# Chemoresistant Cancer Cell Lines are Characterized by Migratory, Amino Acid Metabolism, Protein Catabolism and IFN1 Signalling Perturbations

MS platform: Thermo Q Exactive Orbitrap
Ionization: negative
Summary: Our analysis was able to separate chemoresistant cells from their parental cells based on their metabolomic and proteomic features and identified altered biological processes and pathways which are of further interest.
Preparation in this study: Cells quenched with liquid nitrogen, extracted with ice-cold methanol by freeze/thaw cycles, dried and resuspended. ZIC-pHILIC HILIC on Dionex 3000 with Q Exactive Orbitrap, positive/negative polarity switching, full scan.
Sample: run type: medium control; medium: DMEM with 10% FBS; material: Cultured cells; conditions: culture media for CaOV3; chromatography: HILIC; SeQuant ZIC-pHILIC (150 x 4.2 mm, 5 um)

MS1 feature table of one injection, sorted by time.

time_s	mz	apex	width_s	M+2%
182	465.304	6.3e5	7	-
182	943.652	2.7e5	4	-
182	318.158	2.5e5	5	-
182	485.278	1.7e5	4	-
183	188.904	3.2e5	8	-
183	547.260	3.2e5	6	-
183	239.149	2.4e5	5	-
184	565.558	1.8e6	55	-
184	915.597	1.3e6	7	-
184	652.492	8.9e5	23	-
184	650.494	6.4e5	8	-
184	230.766	5.3e5	5	-
185	259.111	1.6e6	7	-
185	655.420	1.6e6	6	-
185	305.763	1.5e6	10	-
185	611.487	7.8e5	3	-
186	697.290	1.9e6	6	-
186	136.863	1.5e6	6	-
186	421.226	1.0e6	6	-
186	372.733	9.3e5	7	-
186	474.285	7.2e5	9	-
187	718.485	1.9e6	3	-
187	374.731	1.7e6	8	-
187	345.080	1.0e6	6	-
187	205.867	9.7e5	5	-
189	312.298	1.8e6	10	-
191	106.743	1.8e6	6	-
198	92.067	1.9e6	19	-
198	718.486	1.9e6	30	-
203	269.212	1.8e6	9	-
204	326.187	1.7e6	11	-
204	404.308	1.5e6	9	-
206	658.515	2.0e6	6	-
206	241.072	1.6e6	8	-
206	95.949	1.4e6	9	-
207	395.244	1.9e6	21	-
209	492.594	1.9e6	12	-
209	227.213	1.6e6	5	-
210	305.763	1.8e6	9	-
210	301.238	1.8e6	14	-
210	490.595	1.3e6	13	-
210	749.495	1.3e6	15	-
210	419.321	1.1e6	15	-
212	739.495	1.6e6	56	-
212	351.216	8.6e5	5	-
213	407.657	1.4e6	11	-
213	233.154	1.2e6	14	-
213	385.164	1.5e6	12	-
214	427.038	1.3e6	8	-
214	174.055	8.3e5	8	-
216	253.181	9.0e5	9	-
217	283.212	1.9e6	6	-
217	211.134	1.8e6	7	-
217	553.946	1.1e6	6	-
217	421.299	8.3e5	6	-
218	463.015	1.9e6	9	-
218	740.368	1.8e6	12	-
218	465.013	1.6e6	5	-
218	696.566	1.1e6	12	-
218	418.158	1.1e6	23	-
218	209.155	9.6e5	8	-
218	255.125	8.5e5	5	-
218	219.186	8.4e5	12	-
219	353.233	1.4e6	13	-
219	99.081	7.4e5	7	-
220	667.532	1.8e6	18	-
220	135.045	1.4e6	14	-
221	169.123	6.2e5	9	-
222	740.498	7.0e5	6	-
223	392.265	1.1e6	14	-
223	309.172	6.7e5	4	-
223	409.234	1.2e6	24	-
223	439.230	1.0e6	12	-
223	452.331	8.6e5	9	-
224	583.344	1.4e6	29	-
224	159.887	8.2e5	11	-
225	376.729	1.0e6	44	-
226	337.330	9.7e5	11	-
227	283.316	1.8e6	14	-
227	226.181	1.1e6	15	-
227	265.194	7.5e5	5	-
228	96.960	1.4e6	9	-
228	699.215	8.1e5	6	-
228	763.559	7.4e5	7	-
229	283.221	1.5e6	16	-
229	608.854	1.4e6	13	-
229	284.197	1.2e6	11	-
229	434.984	1.1e6	15	-
229	670.190	9.0e5	5	-
229	158.061	8.4e5	6	-
229	199.134	8.0e5	5	-
230	333.037	1.7e6	6	-
230	333.157	1.7e6	6	-
230	415.021	1.3e6	12	-
230	155.107	8.3e5	14	-
231	828.422	8.5e5	10	-
232	117.034	1.5e6	11	-
232	396.085	9.6e5	11	-
232	657.439	9.2e5	13	-
232	785.427	8.3e5	12	-
232	329.251	8.2e5	15	-
232	612.850	1.7e6	10	-
232	693.401	1.6e6	13	-
232	171.059	9.4e5	8	-
232	422.024	9.0e5	8	-
233	417.073	1.2e6	14	-
233	431.992	1.0e6	15	-
233	210.863	5.8e5	5	-
234	372.733	9.8e5	33	-
234	286.272	7.5e5	16	-
236	141.092	5.8e5	17	-
237	283.306	9.8e5	18	-
237	238.108	7.5e5	36	-
237	376.313	3.9e5	6	-
238	374.732	1.6e6	53	-
238	163.076	9.1e5	8	-
239	787.304	1.1e6	9	-
239	205.867	9.9e5	29	-
239	139.007	7.7e5	26	-
239	421.300	6.7e5	14	-
240	463.664	7.0e5	28	-
240	221.154	6.0e5	10	-
240	390.699	5.8e5	31	-
240	431.134	5.7e5	20	-
240	558.330	5.5e5	21	-
240	335.161	5.4e5	8	-
241	766.536	7.8e5	10	-
241	250.817	5.8e5	9	-
241	847.500	5.7e5	7	-
241	219.864	5.4e5	11	-
241	392.315	5.2e5	7	-
241	277.180	4.0e5	8	-
242	783.576	1.8e6	12	24
242	721.561	1.3e6	16	-
242	407.657	6.6e5	17	-
242	351.032	8.7e5	11	-
242	369.727	7.3e5	13	-
243	453.207	1.4e6	17	68
243	723.594	1.2e6	24	-
243	845.497	7.5e5	10	-
243	349.086	6.7e5	7	-
243	394.294	6.2e5	14	-
244	255.211	1.0e6	9	-
244	301.794	7.4e5	34	-
244	221.862	5.0e5	9	-
245	255.189	6.5e5	4	-
245	392.724	4.8e5	25	-
245	409.201	4.8e5	26	-
246	394.695	1.0e6	32	-
246	677.496	9.5e5	30	-
246	161.884	7.6e5	28	-
246	667.533	4.9e5	21	-
246	333.112	4.7e5	7	-
246	570.339	4.1e5	14	-
246	438.240	4.0e5	13	-
246	481.628	3.8e5	7	-
247	695.563	1.6e6	20	-
247	287.797	1.5e6	49	-
247	367.729	1.4e6	43	-
247	363.733	1.3e6	36	-
247	374.262	6.1e5	16	-
247	489.182	5.9e5	10	-
247	724.598	5.7e5	18	-
247	205.822	5.6e5	11	-
247	187.097	5.2e5	9	-
248	159.886	1.1e6	32	-
248	94.980	8.8e5	18	-
248	514.284	8.3e5	15	-
248	312.299	3.8e5	16	-
248	398.326	3.4e5	11	-
249	392.697	8.9e5	44	-
249	255.180	6.2e5	7	-
250	820.568	5.5e5	24	-
250	456.662	4.5e5	21	-
251	222.077	1.6e6	5	-
251	171.102	1.0e6	20	-
251	437.234	9.1e5	21	-
251	447.128	8.8e5	19	-
251	439.231	5.8e5	17	-
251	283.203	4.7e5	9	-
251	159.102	3.9e5	10	-
251	186.905	3.3e5	16	-
251	415.021	5.6e5	9	-
251	176.071	5.4e5	11	-
251	433.140	3.6e5	13	-
252	283.221	5.8e5	12	-
252	170.996	4.3e5	9	-
252	329.250	3.5e5	11	-
252	458.660	3.4e5	12	-
253	465.662	6.4e5	24	-
253	381.202	5.7e5	27	-
253	785.426	4.8e5	15	-
253	96.969	3.3e5	39	-
254	98.934	1.6e6	30	-
254	257.205	1.1e6	11	-
254	654.491	7.6e5	28	-
254	365.245	6.0e5	19	-
254	341.280	4.9e5	13	-
254	741.494	3.3e5	12	-
254	127.076	3.0e5	10	-
254	163.076	2.4e5	14	-
255	228.160	1.1e6	8	-
255	494.591	7.8e5	39	-
255	325.185	5.2e5	10	-
255	307.761	4.4e5	19	-
255	199.134	4.2e5	27	-
255	488.598	3.8e5	16	-
256	127.897	1.2e6	38	-
256	490.595	1.0e6	21	-
256	652.493	1.0e6	22	-
256	650.494	6.1e5	20	-
256	145.087	4.8e5	5	-
256	281.059	4.7e5	14	-
256	221.154	3.1e5	16	-
256	221.811	2.9e5	33	-
256	153.092	2.6e5	10	-
257	188.092	1.8e6	6	-
257	478.624	1.1e6	24	-
257	740.496	9.8e5	27	-
257	203.868	8.9e5	48	-
257	559.564	7.0e5	26	-
257	719.486	5.1e5	19	-
257	230.853	4.4e5	14	-
257	248.819	4.2e5	12	-
257	741.427	3.7e5	13	-
257	483.627	2.9e5	19	-
257	348.284	2.7e5	8	-
257	255.125	2.5e5	7	-
258	159.084	4.1e5	9	-
258	419.159	4.1e5	6	-
258	292.801	4.0e5	13	-
258	265.162	3.1e5	9	-
258	296.797	2.7e5	6	-
259	255.188	5.3e5	12	-
259	231.123	5.1e5	5	-
259	248.079	4.0e5	16	-
259	405.263	3.9e5	12	-
259	378.728	3.3e5	7	-
259	123.906	3.0e5	11	-
259	296.780	2.4e5	7	-
259	116.913	1.9e5	10	-
260	337.086	6.5e5	8	-
260	583.523	3.6e5	7	-
260	496.588	3.2e5	10	-
260	131.090	2.0e5	9	-
261	165.055	5.4e5	7	-
261	393.274	5.2e5	5	-
261	471.244	4.9e5	10	-
261	481.659	2.5e5	7	-
261	239.140	2.5e5	13	-
261	554.595	2.0e5	7	-
261	763.559	7.9e5	30	-
261	390.726	7.0e5	13	-
261	207.012	6.1e5	8	-
261	743.423	3.7e5	15	-
261	388.727	3.6e5	18	-
261	281.160	3.1e5	6	-
261	271.191	2.6e5	8	-
262	565.558	1.8e6	30	-
262	656.488	5.5e5	17	-
262	473.631	4.1e5	21	-
262	639.342	4.1e5	12	-
262	479.659	3.7e5	6	-
262	277.801	2.8e5	4	-
263	407.279	1.4e6	6	-
263	464.301	1.2e6	6	-
263	237.124	8.5e5	17	-
263	567.556	8.2e5	30	-
263	427.217	7.8e5	6	-
263	294.799	5.2e5	21	-
263	475.629	4.4e5	19	-
263	384.204	4.1e5	9	-
263	848.598	4.1e5	31	-
263	283.211	4.0e5	5	-
263	255.269	3.8e5	3	-
263	273.170	3.3e5	7	-
263	185.045	2.6e5	35	-
263	225.149	2.6e5	5	-
263	477.627	2.4e5	7	-
263	129.061	2.2e5	5	-
263	183.138	2.1e5	5	-
264	154.087	4.5e5	7	-
264	349.086	3.3e5	10	-
265	149.060	1.8e6	4	-
265	461.713	1.8e6	4	-
265	157.087	1.6e6	4	-
265	372.155	1.3e6	7	-
265	463.711	1.3e6	4	-
265	383.191	1.3e6	3	-
265	231.589	1.3e6	4	-
265	189.113	1.2e6	5	-
265	173.118	1.1e6	5	-
265	206.049	1.1e6	4	-
265	218.046	1.1e6	5	-
265	459.716	9.5e5	4	-
265	272.140	9.4e5	5	-
265	214.145	9.3e5	4	-
265	190.050	9.0e5	6	-
265	464.185	8.7e5	5	-
265	174.055	7.8e5	5	-
265	285.847	6.3e5	4	-
265	552.643	5.9e5	3	-
265	375.133	5.8e5	4	-
265	300.181	5.7e5	4	-
265	229.134	4.7e5	5	-
265	197.082	4.5e5	6	-
265	514.015	4.4e5	4	-
265	183.102	3.3e5	15	-
265	215.092	2.9e5	7	-
265	203.129	2.6e5	5	-
266	142.051	1.9e6	4	-
266	135.045	1.8e6	5	-
266	374.779	1.8e6	4	-
266	171.066	1.4e6	5	-
266	255.113	1.4e6	4	-
266	295.139	1.3e6	3	-
266	243.160	1.3e6	4	-
266	339.165	1.1e6	4	-
266	185.082	1.1e6	5	-
266	233.103	8.4e5	4	-
266	143.071	7.7e5	4	-
266	159.066	7.0e5	3	-
266	187.097	6.8e5	5	-
266	241.144	6.4e5	4	-
266	261.134	6.2e5	4	-
266	227.128	5.7e5	4	-
266	159.102	5.7e5	5	-
266	213.076	5.6e5	5	-
266	245.139	5.5e5	5	-
266	169.087	4.8e5	8	-
266	131.071	4.6e5	4	-
266	173.082	4.6e5	5	-
266	199.061	3.9e5	10	-
266	227.092	3.7e5	7	-
266	199.097	3.5e5	5	-
266	271.155	3.5e5	5	-
266	243.124	3.5e5	7	-
266	170.082	3.2e5	8	-
266	209.094	2.8e5	9	-
266	233.154	2.6e5	5	-
266	467.658	2.5e5	8	-
266	155.071	2.5e5	11	-
266	164.035	2.2e5	9	-
266	226.108	2.2e5	7	-
266	269.139	2.1e5	4	-
266	187.061	2.1e5	18	-
266	181.063	2.1e5	6	-
266	139.076	2.0e5	4	-
267	526.186	9.6e5	5	-
267	328.151	9.1e5	9	-
267	157.050	5.7e5	9	-
267	291.962	5.7e5	7	-
267	229.144	5.5e5	5	-
268	289.965	6.8e5	6	-
268	299.113	4.9e5	5	-
268	491.315	3.4e5	9	-
268	229.790	2.6e5	37	-
268	155.035	2.0e5	14	-
269	288.156	9.7e5	7	-
271	232.763	1.8e6	20	-
271	230.766	1.2e6	15	-
271	138.860	2.7e5	21	-
271	437.233	2.6e5	9	-
271	168.050	2.3e5	69	-
271	234.761	1.5e6	21	-
271	159.887	1.3e6	36	-
271	455.199	3.4e5	10	-
271	379.142	2.3e5	8	-
271	184.061	2.2e5	6	-
271	163.882	2.1e5	16	-
272	89.024	1.9e6	51	-
272	169.098	5.7e5	45	-
272	457.197	2.6e5	14	-
273	143.035	4.6e5	29	-
274	236.759	5.6e5	21	-
274	251.114	4.1e5	5	-
274	189.068	3.7e5	10	-
274	173.045	3.2e5	41	-
274	250.036	1.9e5	21	-
274	313.733	1.8e5	7	-
275	100.985	6.8e5	138	-
275	239.094	3.6e5	15	-
275	186.113	2.6e5	9	-
277	161.884	1.1e6	35	-
277	216.795	7.8e5	34	-
277	144.975	4.7e5	69	-
277	188.869	2.3e5	18	-
277	123.897	2.0e5	15	-
278	118.897	1.5e6	43	-
278	170.997	3.7e5	19	-
278	209.045	3.4e5	12	-
278	159.029	1.8e5	13	-
281	436.141	3.2e5	16	-
281	167.057	2.8e5	40	-
281	475.629	2.1e5	15	-
281	88.040	1.9e5	67	-
282	101.061	5.2e5	21	-
283	351.101	1.7e6	12	-
283	214.798	1.1e6	35	-
283	94.980	9.9e5	34	-
